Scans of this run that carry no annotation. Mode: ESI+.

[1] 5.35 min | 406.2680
abundant:
342.2669, 406.2680
less abundant:
343.2691, 391.2436
low abundance:
108.0114, 123.0393, 136.0475, 164.0832, 179.1069, 192.1169, 204.1177, 218.1368, 258.1686, 272.1835, 286.1992, 315.2434, 341.1954, 344.2739, 391.3213, 392.2450

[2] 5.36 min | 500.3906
abundant:
236.1331, 500.3917
less abundant:
237.1365, 482.3800
low abundance:
144.0777, 483.3835

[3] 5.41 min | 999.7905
abundant:
500.3927, 522.3757
less abundant:
435.3024, 498.3747, 501.3981, 523.3781
low abundance:
236.1331, 420.3062, 482.3828, 520.3546, 524.3757

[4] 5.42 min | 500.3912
abundant:
236.1330, 500.3911
less abundant:
237.1365, 482.3798, 498.3750
low abundance:
144.0778, 483.3832

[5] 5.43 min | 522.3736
abundant:
435.3022
less abundant:
184.0528, 419.3062, 433.2869, 436.3061, 522.3729
low abundance:
420.3100, 434.2881, 437.3089, 520.3515

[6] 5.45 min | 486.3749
abundant:
130.0604, 176.1068, 222.1163, 486.3744
less abundant:
84.0491, 102.0255, 223.1198, 440.3675

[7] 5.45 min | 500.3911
abundant:
236.1328, 500.3909
less abundant:
237.1365, 482.3797, 498.3750
low abundance:
144.0777, 483.3831

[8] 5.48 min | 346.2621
abundant:
346.2614
less abundant:
95.0558, 187.0921, 330.0651
low abundance:
81.0370, 93.0392, 121.0759, 133.0749, 213.1058, 219.0480, 233.0653, 234.0651, 261.0641, 285.2610, 303.0732, 303.1773, 327.0746, 331.0622

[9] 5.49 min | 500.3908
abundant:
236.1332, 500.3906
less abundant:
237.1359, 482.3790, 498.3745
low abundance:
480.3649, 483.3820

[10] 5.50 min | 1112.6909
abundant:
284.2089, 496.2993, 595.3701, 700.4241, 829.4705, 1094.6803, 1112.6904
less abundant:
205.0997, 213.0697, 256.2130, 285.2133, 296.1842, 312.1445, 405.2275, 413.2603, 497.3016, 500.3049, 518.3153, 567.3744, 596.3723, 613.3808, 617.3869, 682.4141, 701.4271, 708.4579, 726.4670, 795.4871, 811.4601, 830.4728, 1084.6979, 1095.6815
low abundance:
383.2229, 519.3193, 597.3744, 812.4634, 1096.6862

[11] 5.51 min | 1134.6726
abundant:
1134.6720
low abundance:
256.2089, 284.2121, 285.2112, 296.1841, 405.2264, 467.3107, 496.2935, 497.3024, 498.3073, 500.3093, 575.8152, 576.3195, 576.8147, 577.3234, 595.3708, 596.3733, 597.3799, 617.3951, 700.4194, 701.4297, 702.4366, 722.4031, 812.4643, 829.4673, 830.4776, 831.4739, 1006.5605, 1095.6825, 1096.6849, 1097.6888, 1112.6995, 1113.6912, 1114.6882, 1115.6901

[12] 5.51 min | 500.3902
abundant:
236.1329, 500.3906
less abundant:
237.1364, 482.3800, 498.3752
low abundance:
144.0774, 480.3629

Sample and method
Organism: Amanita porphyria
Acquired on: impact HD
Material: mushroom fruiting body tissue
Extract: methanol
Setting: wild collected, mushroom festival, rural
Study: Mount Pisgah Mushrooms 2019 Samples
